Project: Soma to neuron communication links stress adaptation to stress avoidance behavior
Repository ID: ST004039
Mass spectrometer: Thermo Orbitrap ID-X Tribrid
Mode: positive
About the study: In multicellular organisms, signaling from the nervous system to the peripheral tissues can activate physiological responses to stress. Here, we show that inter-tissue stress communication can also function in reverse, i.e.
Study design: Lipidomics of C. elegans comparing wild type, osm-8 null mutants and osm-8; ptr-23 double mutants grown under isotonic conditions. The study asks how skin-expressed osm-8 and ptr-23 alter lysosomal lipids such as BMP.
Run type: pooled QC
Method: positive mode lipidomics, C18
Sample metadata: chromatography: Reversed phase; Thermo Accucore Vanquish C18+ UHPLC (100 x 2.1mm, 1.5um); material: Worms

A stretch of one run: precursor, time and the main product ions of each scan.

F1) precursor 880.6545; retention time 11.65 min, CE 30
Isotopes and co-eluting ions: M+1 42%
184.073 / 100; 116.895 / 11; 314.134 / 10; 219.626 / 10

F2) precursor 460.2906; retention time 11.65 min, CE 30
383.313 / 100; 159.066 / 95; 88.112 / 74; 263.154 / 58; 119.085 / 55;
56.995 / 50; 54.981 / 48

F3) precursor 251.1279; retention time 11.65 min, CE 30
55.472 / 100; 157.580 / 83; 147.876 / 82; 55.067 / 80; 64.181 / 79;
121.452 / 76; 146.797 / 75; 58.348 / 75; 67.055 / 74

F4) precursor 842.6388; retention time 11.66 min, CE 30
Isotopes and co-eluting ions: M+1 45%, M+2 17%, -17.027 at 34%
184.073 / 100; 784.601 / 9; 615.526 / 8; 575.282 / 6

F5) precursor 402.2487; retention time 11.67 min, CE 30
101.136 / 100; 102.128 / 99; 129.878 / 98; 384.837 / 92

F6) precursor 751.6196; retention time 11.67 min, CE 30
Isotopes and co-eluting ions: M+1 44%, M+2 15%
184.073 / 100; 368.352 / 65; 369.355 / 65; 184.170 / 24; 611.501 / 18;
302.197 / 14; 652.533 / 14; 202.108 / 13; 185.173 / 11; 751.611 / 11;
327.289 / 9; 123.117 / 8; 303.202 / 7

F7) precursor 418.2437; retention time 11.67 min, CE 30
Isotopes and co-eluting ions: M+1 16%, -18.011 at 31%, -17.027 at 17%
88.112 / 100; 356.856 / 75; 57.910 / 74; 103.933 / 66

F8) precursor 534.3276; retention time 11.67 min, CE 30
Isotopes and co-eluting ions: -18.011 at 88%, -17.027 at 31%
59.060 / 100; 123.955 / 94; 59.904 / 88; 227.802 / 77

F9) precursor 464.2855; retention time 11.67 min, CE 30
123.827 / 100; 109.367 / 88; 75.088 / 79; 74.643 / 79; 74.956 / 77

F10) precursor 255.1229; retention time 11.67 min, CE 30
119.713 / 100; 195.137 / 98; 85.382 / 92; 171.489 / 90

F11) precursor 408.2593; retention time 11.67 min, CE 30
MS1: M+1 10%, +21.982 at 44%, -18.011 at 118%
156.424 / 100; 338.985 / 87; 220.275 / 83; 52.949 / 81; 55.878 / 79;
84.233 / 79

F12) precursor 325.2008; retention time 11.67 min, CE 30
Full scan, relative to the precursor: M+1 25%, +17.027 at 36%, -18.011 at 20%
313.018 / 100; 59.693 / 92; 85.966 / 90; 231.237 / 89; 52.465 / 88

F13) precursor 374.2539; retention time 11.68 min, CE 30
88.112 / 100; 155.130 / 43; 84.369 / 43; 340.827 / 42; 88.363 / 42;
138.297 / 41; 51.688 / 40

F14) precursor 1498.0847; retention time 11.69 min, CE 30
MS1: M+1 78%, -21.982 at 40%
184.073 / 100; 758.569 / 14; 887.412 / 8; 1101.649 / 8; 467.022 / 8;
280.774 / 7

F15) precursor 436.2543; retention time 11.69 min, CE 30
149.023 / 100; 167.033 / 24; 137.812 / 19; 72.462 / 15

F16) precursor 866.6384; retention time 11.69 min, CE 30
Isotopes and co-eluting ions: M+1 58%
184.073 / 100; 134.565 / 16; 234.456 / 13; 472.645 / 13; 95.087 / 13

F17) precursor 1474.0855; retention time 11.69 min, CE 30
184.073 / 100; 161.849 / 19; 1285.508 / 17; 332.101 / 16; 388.468 / 15;
237.113 / 14

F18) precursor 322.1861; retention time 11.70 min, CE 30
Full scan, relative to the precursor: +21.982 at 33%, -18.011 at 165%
183.597 / 100; 73.854 / 99; 87.069 / 94; 150.940 / 94

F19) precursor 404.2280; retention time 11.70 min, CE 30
88.112 / 100; 97.065 / 44; 238.911 / 35

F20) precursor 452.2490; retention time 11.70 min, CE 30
180.030 / 100; 133.086 / 86; 57.857 / 80; 146.722 / 78; 59.869 / 77;
91.485 / 74; 71.260 / 69; 57.401 / 68

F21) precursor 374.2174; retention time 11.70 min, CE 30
88.112 / 100; 97.064 / 56; 264.020 / 52; 336.021 / 50; 59.060 / 49;
250.167 / 45

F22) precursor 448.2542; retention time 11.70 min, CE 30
88.112 / 100; 59.009 / 32; 215.876 / 29; 88.054 / 29

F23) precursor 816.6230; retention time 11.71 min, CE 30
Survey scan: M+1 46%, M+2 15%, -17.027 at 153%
184.073 / 100; 758.567 / 8; 134.856 / 5; 565.339 / 5; 160.967 / 5;
95.867 / 5

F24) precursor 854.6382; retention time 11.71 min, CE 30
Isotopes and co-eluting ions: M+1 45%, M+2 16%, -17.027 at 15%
184.073 / 100; 796.591 / 6; 184.052 / 4; 385.807 / 2; 124.910 / 2

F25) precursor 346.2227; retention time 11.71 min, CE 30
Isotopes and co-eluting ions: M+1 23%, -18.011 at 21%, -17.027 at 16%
327.642 / 100; 184.572 / 99; 69.876 / 97; 146.178 / 90; 162.168 / 88;
109.675 / 88; 62.404 / 87; 149.483 / 86; 131.769 / 81; 69.934 / 80

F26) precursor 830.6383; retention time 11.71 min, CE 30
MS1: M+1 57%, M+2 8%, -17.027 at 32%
647.500 / 100; 184.073 / 85; 146.981 / 56; 771.491 / 22; 648.506 / 13;
341.306 / 11; 119.923 / 5; 292.737 / 5; 210.211 / 5; 191.793 / 5

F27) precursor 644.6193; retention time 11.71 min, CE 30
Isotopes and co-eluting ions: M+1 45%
89.059 / 100; 133.086 / 79; 504.930 / 45; 603.743 / 44; 386.775 / 39

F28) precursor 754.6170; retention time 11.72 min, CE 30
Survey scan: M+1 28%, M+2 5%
184.073 / 100; 185.076 / 14; 86.096 / 3; 754.616 / 2; 613.518 / 2;
124.999 / 2

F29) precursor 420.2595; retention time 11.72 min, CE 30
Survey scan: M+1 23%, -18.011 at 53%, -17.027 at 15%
125.432 / 100; 80.509 / 96; 56.361 / 92; 267.128 / 92; 110.436 / 86;
140.662 / 83

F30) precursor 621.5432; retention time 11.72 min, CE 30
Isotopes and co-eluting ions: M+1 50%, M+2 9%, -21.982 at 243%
621.542 / 100; 69.060 / 4; 184.073 / 3; 588.608 / 3; 228.166 / 3;
193.921 / 3
